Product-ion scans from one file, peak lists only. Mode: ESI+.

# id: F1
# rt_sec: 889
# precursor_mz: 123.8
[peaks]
66.9 = 2
69.9 = 13
74.0 = 3
78.9 = 3
80.9 = 12
81.9 = 10
82.8 = 8
84.0 = 2
94.8 = 23
95.8 = 5
99.7 = 4
104.8 = 9
105.8 = 100
106.9 = 5
111.3 = 9
111.9 = 3
113.6 = 5
124.0 = 16

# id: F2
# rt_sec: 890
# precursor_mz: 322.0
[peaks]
189.9 = 11
192.0 = 18
303.0 = 8
304.1 = 3
312.1 = 100
312.6 = 9
313.3 = 4

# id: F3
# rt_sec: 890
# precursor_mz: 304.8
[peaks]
174.0 = 4
175.9 = 25
245.0 = 12
246.0 = 3
258.0 = 11
259.1 = 6
262.0 = 13
263.0 = 3
279.7 = 4
281.5 = 7
282.2 = 6
286.1 = 9
287.0 = 13
287.8 = 15
294.4 = 6
295.0 = 100
295.6 = 34
296.1 = 8

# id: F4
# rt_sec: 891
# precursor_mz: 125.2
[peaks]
74.0 = 4
79.9 = 3
80.9 = 6
81.9 = 3
82.8 = 6
84.8 = 32
95.9 = 3
97.0 = 7
100.9 = 11
101.5 = 3
105.3 = 5
105.8 = 100
106.9 = 30
108.0 = 11
111.1 = 3
112.9 = 9
115.4 = 17
116.0 = 3

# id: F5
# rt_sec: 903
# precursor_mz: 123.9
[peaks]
69.9 = 10
73.9 = 5
80.9 = 14
81.8 = 11
82.9 = 5
94.8 = 14
95.9 = 4
104.9 = 8
105.9 = 100
106.9 = 23
110.5 = 2
111.5 = 4
112.3 = 2
114.5 = 4
118.4 = 2
124.0 = 14

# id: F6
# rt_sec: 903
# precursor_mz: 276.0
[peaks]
157.9 = 2
202.0 = 4
210.0 = 4
212.0 = 7
231.0 = 19
232.0 = 3
242.0 = 5
243.0 = 14
244.0 = 44
245.0 = 7
258.0 = 100
259.0 = 13

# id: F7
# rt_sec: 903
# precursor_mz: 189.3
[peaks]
86.1 = 8
124.0 = 14
125.9 = 13
128.9 = 31
130.0 = 6
131.9 = 5
142.0 = 14
142.9 = 30
144.0 = 33
145.9 = 100
146.9 = 15
160.0 = 8
161.0 = 6
169.9 = 43
171.0 = 47
172.0 = 19
179.0 = 7
179.7 = 7

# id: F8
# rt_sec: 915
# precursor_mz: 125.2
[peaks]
68.9 = 3
74.0 = 5
80.1 = 3
80.9 = 6
82.0 = 3
82.8 = 7
83.9 = 6
84.8 = 100
96.9 = 13
101.0 = 13
105.9 = 74
106.9 = 29
108.0 = 17
108.9 = 5
112.7 = 15
115.4 = 14
115.9 = 3
121.7 = 4

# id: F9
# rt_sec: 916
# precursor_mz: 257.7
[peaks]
127.9 = 2
129.1 = 4
140.0 = 100
141.0 = 4
182.0 = 4
198.0 = 8
210.0 = 26
213.0 = 5
222.1 = 4
231.1 = 2
239.0 = 4
240.1 = 16
241.0 = 5
243.0 = 43
244.0 = 2

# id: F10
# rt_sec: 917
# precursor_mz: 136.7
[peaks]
69.0 = 4
80.9 = 11
90.3 = 11
91.0 = 44
92.9 = 2
94.9 = 19
108.2 = 6
109.0 = 22
113.0 = 21
115.9 = 5
117.9 = 50
119.0 = 100
119.9 = 11
124.1 = 53
125.0 = 3
132.8 = 4

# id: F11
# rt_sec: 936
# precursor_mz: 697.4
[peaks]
393.0 = 14
440.2 = 12
512.1 = 13
528.2 = 19
549.1 = 18
550.0 = 29
566.0 = 23
567.2 = 11
568.2 = 11
612.1 = 12
651.7 = 11
652.3 = 96
653.3 = 36
654.2 = 19
666.3 = 11
678.2 = 100
679.2 = 83
680.2 = 28

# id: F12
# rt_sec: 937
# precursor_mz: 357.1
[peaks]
182.0 = 8
188.7 = 8
227.0 = 12
229.9 = 16
245.9 = 15
268.1 = 6
286.1 = 14
288.1 = 18
288.9 = 10
290.0 = 34
312.2 = 20
329.1 = 7
338.1 = 100
339.1 = 56
340.1 = 39
341.8 = 7
352.2 = 37
354.4 = 22

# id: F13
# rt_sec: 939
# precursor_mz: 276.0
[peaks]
202.0 = 7
210.0 = 6
212.1 = 11
213.0 = 3
215.0 = 3
216.0 = 3
226.0 = 4
228.0 = 2
231.0 = 28
232.1 = 5
242.0 = 7
243.0 = 21
244.0 = 72
245.0 = 10
258.0 = 100
259.0 = 14

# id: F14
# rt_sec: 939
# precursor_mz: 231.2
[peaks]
114.9 = 5
125.9 = 4
130.0 = 6
158.9 = 6
172.0 = 10
184.0 = 11
185.0 = 5
186.1 = 100
187.0 = 14
189.0 = 6
197.0 = 4
201.0 = 20
202.0 = 15
203.0 = 11
212.0 = 12
213.0 = 17
214.1 = 4
215.9 = 4

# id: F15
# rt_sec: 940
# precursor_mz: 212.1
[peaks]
69.9 = 19
84.1 = 8
100.9 = 6
114.1 = 3
120.8 = 5
130.1 = 6
139.1 = 5
141.0 = 11
166.0 = 11
167.0 = 14
169.1 = 52
170.0 = 3
182.1 = 4
183.9 = 100
185.0 = 27
194.1 = 10
195.1 = 58
196.1 = 4

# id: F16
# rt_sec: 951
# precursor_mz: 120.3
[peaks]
57.8 = 26
58.8 = 69
59.9 = 32
72.0 = 5
72.9 = 2
73.8 = 89
101.0 = 2
101.9 = 100
103.0 = 3
107.8 = 2

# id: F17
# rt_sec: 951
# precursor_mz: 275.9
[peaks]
157.9 = 4
202.0 = 5
210.1 = 7
211.0 = 2
212.0 = 12
215.0 = 3
216.0 = 2
226.0 = 4
228.0 = 3
230.1 = 2
231.0 = 32
232.0 = 4
242.0 = 8
243.0 = 25
244.0 = 74
245.0 = 10
258.1 = 100
259.0 = 9

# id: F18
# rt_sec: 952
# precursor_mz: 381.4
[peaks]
140.1 = 19
156.1 = 29
190.9 = 21
234.1 = 21
235.1 = 34
265.1 = 34
291.2 = 31
310.3 = 18
313.1 = 18
313.8 = 54
321.3 = 24
336.1 = 30
344.3 = 19
350.2 = 19
362.0 = 59
363.0 = 100
364.0 = 67
371.5 = 23

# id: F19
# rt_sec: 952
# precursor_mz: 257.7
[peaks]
139.9 = 100
140.9 = 6
198.0 = 6
210.0 = 18
213.0 = 4
239.0 = 2
240.0 = 5
241.1 = 2
243.0 = 29
244.0 = 2

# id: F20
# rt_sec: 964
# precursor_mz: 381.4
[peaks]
221.2 = 15
221.9 = 16
232.9 = 12
235.2 = 25
244.0 = 14
265.0 = 15
266.1 = 23
267.2 = 11
283.1 = 14
290.0 = 22
314.0 = 33
320.1 = 17
321.0 = 14
334.2 = 18
362.1 = 56
363.1 = 100
364.2 = 39
372.2 = 13

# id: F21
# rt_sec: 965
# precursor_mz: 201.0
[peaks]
112.1 = 2
155.0 = 26
155.7 = 4
157.2 = 8
157.9 = 17
159.9 = 15
168.1 = 17
169.0 = 20
170.1 = 17
173.9 = 100
175.0 = 26
191.1 = 12

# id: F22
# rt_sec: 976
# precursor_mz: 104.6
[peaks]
57.8 = 26
85.9 = 100
86.8 = 91
87.8 = 3
92.5 = 2

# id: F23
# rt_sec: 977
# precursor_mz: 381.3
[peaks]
140.0 = 17
156.1 = 13
213.0 = 15
235.2 = 14
243.0 = 15
250.0 = 21
253.1 = 17
265.1 = 18
266.2 = 31
266.9 = 33
290.1 = 15
292.1 = 17
313.8 = 46
334.1 = 21
335.1 = 16
362.1 = 51
363.1 = 100
364.1 = 62

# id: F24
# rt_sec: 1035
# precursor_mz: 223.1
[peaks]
176.4 = 3
177.0 = 100
204.1 = 3
205.1 = 16
205.9 = 10
207.0 = 13
209.0 = 8

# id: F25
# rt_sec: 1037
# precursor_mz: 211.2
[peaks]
69.9 = 29
86.0 = 26
105.0 = 3
108.9 = 2
127.0 = 3
138.1 = 5
149.0 = 3
155.0 = 10
165.0 = 2
166.1 = 7
167.1 = 4
175.1 = 2
183.0 = 100
184.0 = 8
192.0 = 4
193.0 = 13
194.0 = 20
195.2 = 3

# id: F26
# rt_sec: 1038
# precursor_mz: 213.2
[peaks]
69.9 = 16
71.0 = 11
86.0 = 7
156.1 = 10
166.0 = 43
167.1 = 19
168.1 = 22
169.0 = 17
177.0 = 8
183.2 = 19
184.1 = 100
185.0 = 22
194.0 = 72
195.0 = 93
196.0 = 9
197.1 = 12
203.0 = 15
203.6 = 13

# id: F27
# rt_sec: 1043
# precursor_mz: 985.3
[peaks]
450.5 = 11
462.5 = 14
464.5 = 18
476.7 = 15
478.5 = 14
479.3 = 12
490.5 = 11
492.6 = 14
493.4 = 16
506.7 = 18
521.4 = 15
522.6 = 14
523.4 = 13
534.5 = 11
965.7 = 69
966.8 = 90
967.8 = 100
969.0 = 32

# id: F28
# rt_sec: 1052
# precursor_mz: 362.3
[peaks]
214.0 = 100
215.0 = 12
226.0 = 10
230.9 = 8
244.9 = 8
246.0 = 13
247.0 = 9
263.2 = 6
270.9 = 6
317.2 = 7
325.9 = 17
337.4 = 6
338.3 = 14
339.9 = 8
343.1 = 19
344.1 = 22
345.0 = 8
346.2 = 5

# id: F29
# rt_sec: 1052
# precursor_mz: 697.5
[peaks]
377.0 = 14
393.0 = 10
512.2 = 15
528.0 = 39
549.0 = 21
550.1 = 24
566.1 = 24
567.2 = 15
568.1 = 10
612.0 = 32
628.0 = 27
650.0 = 18
652.2 = 38
653.2 = 12
678.0 = 45
679.1 = 100
680.2 = 37
681.2 = 13

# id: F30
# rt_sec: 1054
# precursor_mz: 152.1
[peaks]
80.8 = 3
89.0 = 3
105.0 = 4
105.9 = 3
107.0 = 2
107.8 = 3
109.0 = 6
109.8 = 100
110.9 = 14
123.0 = 4
127.8 = 32
128.8 = 4
130.4 = 13
133.0 = 16
133.9 = 18
134.9 = 9
139.2 = 34
142.0 = 3

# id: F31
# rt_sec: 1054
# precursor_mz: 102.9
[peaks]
55.8 = 2
73.8 = 2
81.3 = 24
82.0 = 5
83.8 = 32
84.8 = 5
90.2 = 100
91.0 = 16
99.1 = 9

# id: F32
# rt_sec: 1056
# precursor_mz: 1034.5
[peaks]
619.0 = 6
696.8 = 12
728.8 = 19
733.9 = 6
904.6 = 25
928.4 = 5
945.3 = 13
949.0 = 11
960.2 = 20
961.1 = 7
973.3 = 15
984.0 = 17
989.3 = 13
1013.5 = 5
1015.5 = 43
1016.2 = 100
1016.9 = 23
1017.4 = 6

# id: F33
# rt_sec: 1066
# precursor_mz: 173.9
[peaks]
91.0 = 9
105.0 = 9
116.0 = 18
116.9 = 23
119.0 = 6
127.0 = 25
128.0 = 32
130.9 = 100
131.9 = 38
143.9 = 8
145.0 = 26
146.0 = 35
149.9 = 4
154.9 = 33
156.0 = 40
159.0 = 7
161.1 = 6
163.9 = 12

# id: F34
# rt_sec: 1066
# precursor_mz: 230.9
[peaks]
126.0 = 2
130.0 = 3
159.0 = 2
172.0 = 4
184.0 = 4
185.0 = 3
186.0 = 100
187.0 = 11
189.0 = 4
201.0 = 6
201.9 = 5
203.0 = 3
212.0 = 6
213.0 = 14
214.1 = 3

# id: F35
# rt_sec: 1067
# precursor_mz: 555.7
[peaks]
214.1 = 36
305.1 = 18
326.2 = 25
327.3 = 47
408.1 = 16
439.1 = 43
440.2 = 21
441.2 = 27
455.1 = 16
459.4 = 20
509.0 = 29
510.1 = 20
511.1 = 20
512.1 = 21
536.2 = 48
537.2 = 100
538.2 = 59
539.2 = 21

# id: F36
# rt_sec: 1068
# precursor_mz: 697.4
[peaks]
359.2 = 23
375.0 = 21
377.1 = 42
393.0 = 40
505.1 = 12
512.2 = 17
528.1 = 35
550.1 = 22
563.1 = 13
566.1 = 19
568.1 = 12
612.1 = 20
652.3 = 64
653.3 = 20
666.5 = 13
678.0 = 59
679.2 = 100
680.3 = 41

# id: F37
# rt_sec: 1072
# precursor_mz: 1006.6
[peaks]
875.4 = 12
876.4 = 32
932.4 = 22
933.1 = 11
940.2 = 11
943.3 = 13
947.9 = 22
959.0 = 17
960.2 = 36
961.4 = 52
970.5 = 14
971.4 = 13
976.3 = 19
977.5 = 32
986.4 = 41
987.4 = 100
988.5 = 56
989.4 = 11

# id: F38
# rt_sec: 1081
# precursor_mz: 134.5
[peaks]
80.9 = 3
85.9 = 8
87.9 = 34
88.9 = 2
106.0 = 5
107.0 = 9
115.8 = 100
116.9 = 6
121.8 = 3
122.3 = 4
122.9 = 6
125.0 = 24

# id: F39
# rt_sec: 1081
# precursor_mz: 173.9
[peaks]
91.0 = 8
94.9 = 4
104.9 = 9
115.9 = 10
117.0 = 17
118.9 = 6
126.9 = 22
128.0 = 18
130.9 = 100
131.9 = 17
144.1 = 6
145.0 = 22
145.9 = 25
150.0 = 5
154.9 = 23
156.0 = 29
160.6 = 7
161.4 = 5

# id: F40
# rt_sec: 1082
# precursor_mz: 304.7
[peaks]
116.0 = 4
173.9 = 9
176.0 = 60
245.0 = 26
246.0 = 5
257.1 = 9
257.9 = 11
259.0 = 7
262.1 = 27
263.0 = 8
279.7 = 5
281.5 = 5
286.0 = 14
287.0 = 23
288.0 = 20
294.5 = 4
295.0 = 100
295.7 = 43

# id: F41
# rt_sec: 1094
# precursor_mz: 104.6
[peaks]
57.8 = 52
85.8 = 100
86.9 = 92
87.8 = 2
92.3 = 6

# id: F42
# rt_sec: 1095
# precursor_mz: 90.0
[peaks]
61.4 = 32
62.0 = 47
71.8 = 100

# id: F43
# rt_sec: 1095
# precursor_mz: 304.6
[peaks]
115.9 = 3
174.0 = 6
176.0 = 31
245.0 = 21
246.0 = 5
257.1 = 7
258.0 = 11
259.0 = 6
262.0 = 20
263.0 = 5
279.3 = 4
281.6 = 10
286.1 = 10
287.2 = 24
288.1 = 12
294.5 = 13
295.1 = 100
295.8 = 30

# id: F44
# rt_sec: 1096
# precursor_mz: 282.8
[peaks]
149.9 = 8
151.9 = 79
153.0 = 2
154.0 = 100
192.0 = 8
192.7 = 4
213.9 = 3
247.2 = 9
265.0 = 83
266.0 = 5
273.0 = 6

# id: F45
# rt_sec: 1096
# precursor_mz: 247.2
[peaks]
81.0 = 33
94.9 = 22
109.1 = 20
121.1 = 18
123.2 = 23
125.1 = 8
135.0 = 83
137.0 = 9
149.0 = 100
150.1 = 13
151.0 = 46
163.2 = 16
165.0 = 21
177.0 = 46
191.1 = 45
192.4 = 19
205.3 = 7
219.0 = 6

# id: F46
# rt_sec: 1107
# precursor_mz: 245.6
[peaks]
99.9 = 42
119.9 = 32
147.0 = 11
148.0 = 12
155.9 = 18
158.0 = 13
181.0 = 35
185.0 = 15
199.0 = 19
200.0 = 12
202.0 = 31
215.1 = 16
217.0 = 66
227.0 = 78
228.0 = 70
229.0 = 19
230.0 = 100
230.9 = 26

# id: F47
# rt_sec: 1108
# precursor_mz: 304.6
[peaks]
173.9 = 4
176.0 = 22
245.0 = 14
246.1 = 3
256.1 = 3
257.1 = 5
258.0 = 8
259.0 = 5
262.0 = 16
263.0 = 4
272.4 = 3
281.5 = 6
282.4 = 3
286.2 = 9
287.1 = 11
287.8 = 16
295.0 = 100
295.8 = 28

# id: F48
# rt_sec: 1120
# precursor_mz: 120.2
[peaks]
57.8 = 22
58.9 = 68
59.8 = 26
71.9 = 7
72.8 = 21
73.8 = 93
101.9 = 100

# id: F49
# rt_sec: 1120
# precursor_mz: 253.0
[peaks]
84.0 = 11
119.1 = 7
148.9 = 49
164.8 = 15
185.0 = 37
192.9 = 32
194.0 = 88
195.0 = 100
201.0 = 9
206.9 = 9
208.0 = 64
209.1 = 11
212.0 = 6
220.1 = 8
234.0 = 17
235.0 = 30
237.1 = 93
243.4 = 6

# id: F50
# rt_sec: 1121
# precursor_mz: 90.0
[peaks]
61.0 = 15
61.7 = 92
70.8 = 5
71.8 = 100

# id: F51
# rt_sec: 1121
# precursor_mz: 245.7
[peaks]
99.9 = 52
116.0 = 14
119.9 = 42
139.8 = 21
148.0 = 17
156.0 = 23
158.9 = 14
181.0 = 51
199.1 = 42
202.0 = 37
215.0 = 28
217.0 = 91
218.0 = 19
227.1 = 97
228.0 = 51
229.0 = 21
230.0 = 100
231.0 = 30

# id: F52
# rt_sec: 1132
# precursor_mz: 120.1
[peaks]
57.8 = 22
58.9 = 78
59.8 = 35
71.9 = 12
72.8 = 26
73.8 = 89
93.0 = 2
100.9 = 3
101.9 = 100
103.0 = 4

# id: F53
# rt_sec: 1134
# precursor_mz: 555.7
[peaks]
214.1 = 9
326.3 = 18
331.9 = 11
340.1 = 15
400.0 = 15
425.1 = 26
439.1 = 93
440.1 = 30
455.3 = 22
498.2 = 13
509.1 = 10
510.1 = 18
511.2 = 12
526.2 = 11
536.2 = 88
537.1 = 100
538.2 = 42
539.0 = 12

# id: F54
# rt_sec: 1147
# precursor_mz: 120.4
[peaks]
57.8 = 20
58.8 = 61
59.8 = 29
71.8 = 4
73.8 = 96
93.0 = 3
100.9 = 2
101.9 = 100

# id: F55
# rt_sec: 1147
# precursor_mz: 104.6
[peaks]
55.8 = 2
57.9 = 48
85.9 = 100
86.9 = 92
87.9 = 3
92.3 = 3

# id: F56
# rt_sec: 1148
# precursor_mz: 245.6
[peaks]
99.9 = 47
119.9 = 35
140.0 = 16
147.9 = 16
155.9 = 20
181.0 = 38
185.0 = 21
199.0 = 29
200.1 = 12
202.0 = 43
214.9 = 16
217.0 = 74
218.1 = 12
227.0 = 74
228.0 = 54
229.0 = 47
230.0 = 100
231.1 = 24

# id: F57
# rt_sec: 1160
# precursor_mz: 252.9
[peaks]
84.0 = 23
101.9 = 11
118.9 = 28
148.9 = 88
164.9 = 31
166.0 = 6
185.0 = 70
186.2 = 9
192.9 = 46
194.2 = 14
195.0 = 9
201.0 = 24
207.1 = 10
208.0 = 100
209.0 = 23
234.0 = 19
235.0 = 56
236.2 = 6

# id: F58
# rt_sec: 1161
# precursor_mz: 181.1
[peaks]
118.9 = 51
120.9 = 12
122.9 = 17
125.0 = 18
134.0 = 13
135.9 = 38
137.0 = 22
137.9 = 25
153.0 = 30
154.0 = 16
156.9 = 30
162.0 = 64
163.0 = 100
164.0 = 29
164.9 = 56
169.0 = 12
171.1 = 13
172.1 = 11

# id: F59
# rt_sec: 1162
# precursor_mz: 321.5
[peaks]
189.9 = 34
190.9 = 2
191.9 = 61
193.0 = 3
261.0 = 3
276.1 = 2
302.0 = 2
303.0 = 17
304.1 = 8
312.1 = 100
312.7 = 20

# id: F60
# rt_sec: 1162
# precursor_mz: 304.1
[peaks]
138.0 = 3
149.1 = 2
158.9 = 16
189.9 = 6
192.0 = 15
212.8 = 5
221.2 = 4
232.1 = 4
242.8 = 7
257.1 = 4
259.2 = 5
260.0 = 22
261.2 = 16
274.9 = 11
276.0 = 30
285.0 = 100
286.2 = 23
289.0 = 3

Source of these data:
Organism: Streptomyces roseosporus
Acquired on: LTQ FT
This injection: method: nanoDESI-MS, LTQ FT; medium: agar medium; treatment: untreated control; time: day 2; material: colony on agar; extract: polar
Project: Streptomyces roseosporus vs. bacterial signaling metabolite
